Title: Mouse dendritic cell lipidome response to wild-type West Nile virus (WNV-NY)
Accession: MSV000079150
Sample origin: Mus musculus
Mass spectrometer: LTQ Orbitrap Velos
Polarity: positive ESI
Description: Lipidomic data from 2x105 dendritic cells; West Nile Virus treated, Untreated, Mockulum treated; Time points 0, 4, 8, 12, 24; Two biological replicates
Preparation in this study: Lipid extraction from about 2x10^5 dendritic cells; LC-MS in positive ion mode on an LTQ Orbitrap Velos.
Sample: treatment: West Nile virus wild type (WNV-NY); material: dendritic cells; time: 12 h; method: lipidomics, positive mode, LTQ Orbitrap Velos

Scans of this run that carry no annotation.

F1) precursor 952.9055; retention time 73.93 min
295.2137 5
340.2907 4
451.4933 4
483.4277 11
507.5522 11
511.5109 9
521.5895 4
535.6245 8
567.2743 6
602.7010 5
603.7030 12
604.5807 17
605.5974 24
606.6165 10
621.4094 5
625.5753 4
629.5980 3
651.6508 12
652.6080 21
653.6849 37
654.8716 6
655.7230 4
679.6041 12
721.5701 8
735.6639 4
749.7206 5
777.8032 3
819.8162 6
845.6661 12
875.6046 6
905.1416 4
905.7968 7
917.4893 3
935.3132 38
935.9663 100
937.0149 5

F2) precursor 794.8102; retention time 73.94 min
95.0868 10
97.1024 7
109.1024 9
112.1308 4
150.0557 4
184.0754 100
187.8478 4
212.2581 4
264.2728 11
285.2461 6
298.2321 4
304.2639 5
437.9957 5
473.7337 4
495.4597 5
507.5222 6
521.4586 16
523.4785 21
535.4788 5
539.9022 5
541.8867 4
544.3669 4
549.4933 16
653.5482 7
745.3896 4
776.7889 8

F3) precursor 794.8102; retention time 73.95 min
184.1122 5
269.2225 8
297.2481 30
311.2935 15
325.2791 51
339.3290 16
353.3957 62
367.3843 22
381.3685 52
395.3923 20
409.4026 33
423.4303 38
437.5305 28
451.4519 61
479.5270 98
493.5602 33
495.5520 13
507.5357 100
509.5759 4
510.4307 3
521.5289 76
522.3591 4
523.4849 79
524.2706 3
535.5581 81
536.8337 3
537.6848 7
549.5709 38
551.6021 16
563.6770 23
577.6537 5
614.6304 4
653.6371 24
776.8094 85
777.7247 42
794.7999 24

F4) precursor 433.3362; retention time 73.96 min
95.0865 10
97.1020 5
98.9853 91
109.1026 8
121.1017 5
125.1064 4
136.9563 4
147.1183 45
149.0248 100
159.0804 5
223.0567 7
224.9336 5
244.9998 55
321.0312 10
356.2165 4
377.0958 20

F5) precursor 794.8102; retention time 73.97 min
184.0772 9
264.2638 5
269.1919 5
283.3065 7
297.3540 34
311.3707 17
325.4034 47
339.3852 13
353.3258 64
367.3672 15
381.3869 35
395.4846 18
409.4694 46
423.4183 50
437.3759 19
451.5485 47
465.5507 15
479.5064 89
493.5123 19
495.4680 11
507.5640 100
509.5909 5
521.5245 52
522.5370 6
523.5422 68
535.5823 80
537.6227 7
549.6824 27
551.6332 8
563.6356 17
577.7113 8
614.6951 5
653.7019 38
776.1708 10
776.8408 70
777.7473 52

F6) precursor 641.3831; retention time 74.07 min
109.1021 84
121.1454 34
123.1176 47
157.8046 42
164.1846 40
195.0383 80
199.9913 44
238.9735 36
283.2672 100
392.2738 44
462.0107 45
584.7546 37

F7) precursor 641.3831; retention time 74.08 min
177.1244 8
195.0675 62
235.1913 10
283.2376 10
288.1058 8
311.1814 17
331.2341 11
367.1428 6
389.0587 12
453.3260 6
455.4873 5
468.5516 6
508.5379 8
511.4867 13
515.7470 9
522.9405 13
534.6490 7
536.5775 7
538.4520 6
549.4960 6
551.6832 6
556.1035 9
564.6931 10
577.6065 6
581.3802 10
582.4950 17
583.4385 6
584.3566 12
585.3344 42
586.4938 10
598.5931 8
605.5544 9
613.6129 8
622.8558 37
623.7070 100
624.5674 39

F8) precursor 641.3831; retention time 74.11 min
179.1168 5
194.9630 81
261.1973 8
267.2390 24
283.3274 8
292.3155 7
297.2304 10
311.2227 7
327.1208 7
335.3329 13
339.9863 9
346.1992 6
361.3388 6
397.3138 14
410.1874 7
411.2130 9
445.7770 6
466.4786 11
486.3928 6
496.5936 8
508.6785 6
528.8074 6
529.5582 10
535.6719 10
536.5952 12
565.8420 8
569.4586 16
583.4471 12
585.2929 38
591.6645 11
599.5182 6
604.5364 8
606.0001 9
622.9296 24
623.6322 100
624.4957 71

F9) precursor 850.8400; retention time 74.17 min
339.3900 7
353.3936 5
367.4508 19
381.4342 10
393.3699 2
395.4338 28
409.4262 14
423.4465 59
437.4078 35
451.4961 41
452.2516 2
465.4633 63
479.5222 20
493.4990 45
507.5565 14
521.5575 33
535.5792 9
549.5479 37
550.5708 32
551.5797 81
552.6128 10
553.6608 9
563.6929 4
565.5988 3
575.6047 6
576.6123 29
577.5789 100
578.5535 33
579.5728 39
603.6698 2
604.5830 5
605.6267 11
815.7292 11
831.6099 2
832.9934 18
833.8481 55

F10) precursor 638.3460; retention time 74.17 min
97.1024 1
147.1181 1
239.0507 2
337.0263 5
338.0324 2
393.0902 10
394.0941 10
469.1250 1
470.1252 3
525.1846 10
526.1887 28
581.2484 13
582.2516 100

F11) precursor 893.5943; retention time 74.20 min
207.2046 2
255.1451 3
277.2910 4
290.3247 2
323.3602 2
335.3282 2
340.1307 5
344.3619 2
417.4184 2
482.3733 2
487.5428 3
501.7106 61
519.4900 100
520.7762 2
539.4304 2
567.5419 2
571.5970 2
607.7212 5
615.4518 2
627.7914 3
641.2579 2
655.6398 2
751.8630 2
780.7003 2
781.9269 4
796.0116 2
804.1017 2
809.3741 3
829.7184 4
834.6204 3
835.7545 4
841.3699 3
852.1823 3
857.7548 2
875.7400 17
876.6982 9

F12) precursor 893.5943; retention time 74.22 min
260.1221 3
263.2522 5
280.9893 6
333.3555 3
340.0269 5
347.4155 6
403.4912 4
409.4464 3
417.6557 3
494.3945 3
501.5490 84
502.4836 3
519.6079 100
563.7296 3
594.5569 3
606.6559 3
607.3578 4
625.6287 6
626.4875 2
667.6107 4
669.3339 3
726.0875 4
736.4856 4
765.9595 5
779.9154 4
789.6439 3
791.6680 3
792.5187 2
824.9082 4
829.8049 3
831.1191 5
833.5959 5
837.3313 4
855.9323 3
875.9624 29
876.8643 3

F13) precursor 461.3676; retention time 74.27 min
83.1179 6
85.0961 23
141.0379 61
148.9612 10
155.1350 47
166.9932 3
188.9594 1
197.1883 1
247.2668 2
251.1394 1
255.2586 1
261.2596 2
279.1307 1
289.0931 100
299.2311 3
301.1990 4
303.1728 74
307.1204 33
321.2550 32
335.1880 2
347.2730 1
365.3468 1
389.3762 2
397.3924 3
405.4108 1
416.3954 1
425.3796 3
426.1743 2
427.4940 1
444.2742 3
452.2823 1

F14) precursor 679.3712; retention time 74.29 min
198.9754 3
227.2480 6
279.0996 3
303.3488 3
310.2630 4
311.2110 6
314.2589 3
328.0920 5
340.2891 3
365.4033 9
367.3563 5
373.2351 4
383.2521 4
415.2390 4
423.4078 4
437.3840 8
451.3580 7
473.3735 3
507.4355 7
527.7438 3
547.4398 3
552.7544 4
553.5287 4
567.2825 3
605.4321 5
607.5652 7
609.5276 3
619.5061 9
620.5317 3
623.5190 7
627.8304 3
629.5635 3
634.9403 3
660.8599 22
661.6503 100
662.5086 45

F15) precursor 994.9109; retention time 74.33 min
269.2698 15
339.3879 13
395.4170 16
409.4645 14
423.4091 35
437.4673 24
451.4958 100
465.4554 20
479.5305 34
493.5235 12
507.5053 18
553.4226 35
567.4269 17
581.5641 57
595.5653 21
609.5490 59
623.6262 17
637.5167 23
651.5645 19
693.6617 17
707.6790 19
721.6962 34
735.8250 21
749.7306 12
763.8125 36
777.7271 38
791.7900 40
805.8025 40
819.7845 42
833.8684 26
847.7916 17
889.9376 18
931.9652 13
958.6703 14
977.1775 32
978.0126 21

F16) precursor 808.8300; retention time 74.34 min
95.0227 3
95.0862 6
96.0141 3
109.1022 5
111.0812 3
123.1181 3
125.0035 4
167.8144 3
181.8978 3
184.0753 100
208.8953 3
264.1251 4
481.7825 3
523.4821 7
535.4792 11
537.4926 16
549.4944 12
563.5043 5
591.6611 3
631.6923 3
636.3890 3
748.1702 3

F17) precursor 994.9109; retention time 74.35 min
255.2558 20
297.3005 14
353.3875 23
381.3317 18
395.4035 27
423.4326 58
437.5034 21
451.4720 81
493.5054 14
507.5506 45
553.5135 80
567.4244 33
581.5289 100
595.6249 36
609.5695 87
623.3388 18
637.5847 45
693.6360 24
721.7511 33
735.6169 28
743.3596 15
749.7705 31
763.7625 39
777.6523 46
791.7832 36
805.7689 61
819.7593 57
833.8121 56
847.7686 46
861.2850 15
862.0023 43
875.8075 23
889.7495 20
931.8119 18
977.1991 59
978.0410 29

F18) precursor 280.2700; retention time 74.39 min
95.0866 6
97.1023 3
100.0768 2
109.1024 6
111.1181 2
114.0926 4
119.0869 1
121.1025 3
123.1181 5
125.0974 1
128.1083 4
133.1026 3
135.1183 3
137.1340 4
139.1132 1
142.1241 4
147.1185 3
149.1342 4
151.1498 4
156.1399 3
161.1341 3
163.1500 4
165.1294 1
165.1655 5
167.1451 1
170.1557 3
175.1499 3
179.1814 5
184.1715 4
189.1659 2
198.1875 3
221.2288 2
224.2032 1
245.2291 32
263.2397 59
280.2666 100

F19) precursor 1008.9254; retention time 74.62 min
367.3992 18
423.3998 73
437.5352 18
479.5341 90
507.5690 40
511.4679 15
539.6805 30
550.7045 13
553.5118 19
567.5118 90
581.5807 24
595.6477 100
609.6146 24
623.6724 87
651.7076 29
665.7299 15
679.6471 20
693.5474 40
707.6946 58
721.7946 44
735.6698 56
749.7460 47
763.8225 25
777.9221 42
791.8635 30
805.8413 47
819.8639 95
833.9236 49
847.8140 46
861.8523 37
875.9968 37
889.8867 14
904.0181 34
946.0804 18
991.1375 32
992.0764 34

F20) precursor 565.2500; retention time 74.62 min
95.0866 8
96.1176 1
97.1023 6
109.1021 6
111.1183 2
123.1183 2
159.0825 2
215.1449 6
223.0540 5
247.2306 1
251.0237 1
253.0748 1
271.2089 6
279.1176 4
281.2985 20
282.2823 100
283.2839 1
299.3091 35
309.3293 23
310.3137 99
316.2227 1
327.3402 33
335.1792 2
369.7182 1
375.1695 1
377.0973 3
453.1321 4
509.1913 5
510.5436 1
515.1465 2
558.8185 1
565.2551 6

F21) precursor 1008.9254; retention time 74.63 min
227.2112 18
269.1798 9
311.3851 14
325.3923 14
451.4827 72
479.5821 100
493.5508 10
507.6672 15
535.7159 16
539.6334 19
567.6731 80
581.5781 25
595.1251 21
595.7261 47
609.5284 23
623.6326 62
637.6029 12
651.6112 34
665.7646 12
679.6753 17
693.8561 19
707.6669 9
721.6810 21
735.7201 22
749.7509 36
763.7745 26
777.7979 65
791.8303 52
805.8303 33
819.8633 58
833.8015 52
847.9208 28
861.8822 37
890.0608 20
991.2229 44
992.0637 42

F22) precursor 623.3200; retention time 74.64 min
95.0863 1
109.1025 1
141.9726 1
144.9981 1
146.0338 1
147.1183 4
148.1224 2
170.9084 1
189.1660 1
190.1693 1
218.2136 1
228.7456 1
245.0004 3
246.0026 1
254.8535 1
295.1117 1
296.1169 2
322.0369 1
334.9678 1
352.1818 1
377.0940 2
378.0980 3
379.1003 1
384.4701 1
389.0392 1
433.1591 14
434.1616 25
435.1648 12
467.4679 1
496.7586 1
510.1931 1
511.1929 1
566.2580 1
623.3238 100

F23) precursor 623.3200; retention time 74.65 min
215.0677 3
216.0949 2
223.0471 1
241.1971 4
242.2011 3
243.2086 3
245.0612 2
271.1518 5
272.1601 6
273.2145 4
279.1713 2
280.0927 3
281.1862 3
295.2143 2
335.1498 5
336.1505 10
337.2032 9
352.2847 2
361.0477 9
377.1412 2
378.1232 2
417.1200 50
433.1444 13
434.1621 20
435.1412 7
454.1476 3
455.0389 1
509.2120 3
510.2045 19
511.1970 37
565.2927 3
566.3312 28
567.2531 100
568.0342 1
605.5939 4
606.5580 2

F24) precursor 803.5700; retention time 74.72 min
184.1385 3
203.2073 7
204.2189 2
219.1532 100
220.1366 73
221.1733 22
311.2935 3
393.4103 2
435.0540 3
435.8021 2
463.5206 2
486.4549 2
493.4935 2
505.3128 2
532.9479 2
547.7815 2
549.4417 4
551.3887 4
561.0490 4
562.1945 5
618.4265 3
674.6228 2
709.3549 6
727.6915 2
728.6477 2
729.8427 8
730.5333 11
731.7629 8
742.8300 2
748.2096 2
760.9410 2
765.6290 2
767.5356 3
784.8213 11
785.8491 32
786.6301 41

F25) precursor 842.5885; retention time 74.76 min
95.0871 5
98.0629 3
109.1021 5
123.1180 4
144.1393 4
145.0920 4
160.1244 3
172.1677 3
184.0752 100
235.9860 4
267.0373 4
278.9057 3
445.2357 3
451.0401 3
578.5933 8
600.6132 3
718.6057 3
764.5736 3
832.7213 3

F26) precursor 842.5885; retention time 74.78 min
184.0539 24
207.2518 10
395.4426 9
423.4307 8
457.4198 11
462.5257 9
515.6123 8
523.4915 11
529.8251 8
530.6034 8
540.6211 9
553.6038 9
557.6823 12
567.6189 17
569.5774 33
575.6842 9
578.6849 63
581.6476 16
641.3831 14
671.4097 7
679.7046 7
770.9260 8
772.5038 8
782.8833 13
783.8489 18
785.9161 9
787.1833 11
795.8574 13
797.8688 9
805.8354 7
806.8464 14
807.9813 13
812.9728 12
823.8387 71
824.9188 100
825.8740 21

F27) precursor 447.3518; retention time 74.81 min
85.0958 25
99.0696 21
141.0421 79
148.9970 5
167.0571 1
288.2171 10
289.1087 100
289.7630 2
306.2589 1
307.2059 39

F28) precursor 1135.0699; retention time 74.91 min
451.4651 1
479.5023 1
693.7206 1
721.7440 1
749.6910 2
833.7871 48
834.6715 1
861.8170 100
862.5841 2
889.8822 12
1117.1569 1

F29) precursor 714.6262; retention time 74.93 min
319.2777 2
367.3587 1
369.4144 16
412.7654 3
413.4269 2
441.4935 10
449.2096 2
450.5303 100
451.4365 3
462.6653 2
463.2790 2
469.4103 3
481.5621 2
482.4592 2
496.3389 3
515.6518 3
520.6265 2
523.5389 2
538.8542 4
551.7267 10
583.3707 2
587.6354 2
599.5481 2
602.5239 3
604.6346 2
614.6169 2
631.4128 2
658.9598 5
664.8361 2
670.3818 2
671.3109 1
678.7134 3
679.8004 5
686.6201 2
696.9139 25
697.8149 13

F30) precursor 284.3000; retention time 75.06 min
102.1167 2
112.1122 2
114.1531 2
115.0863 2
116.0798 2
122.0878 2
126.1279 1
127.1493 3
128.1236 3
136.1107 1
142.0882 2
143.1181 2
150.1537 2
154.0471 1
158.1466 5
163.1669 2
165.2142 2
167.1946 3
172.2148 2
178.1634 2
196.2045 2
199.2392 3
200.2381 2
212.1729 2
213.2293 2
214.2684 3
226.2354 2
228.2749 2
230.1990 1
242.0870 1
248.2320 13
249.2689 54
256.2722 6
266.2896 33
267.2571 100
268.2542 2
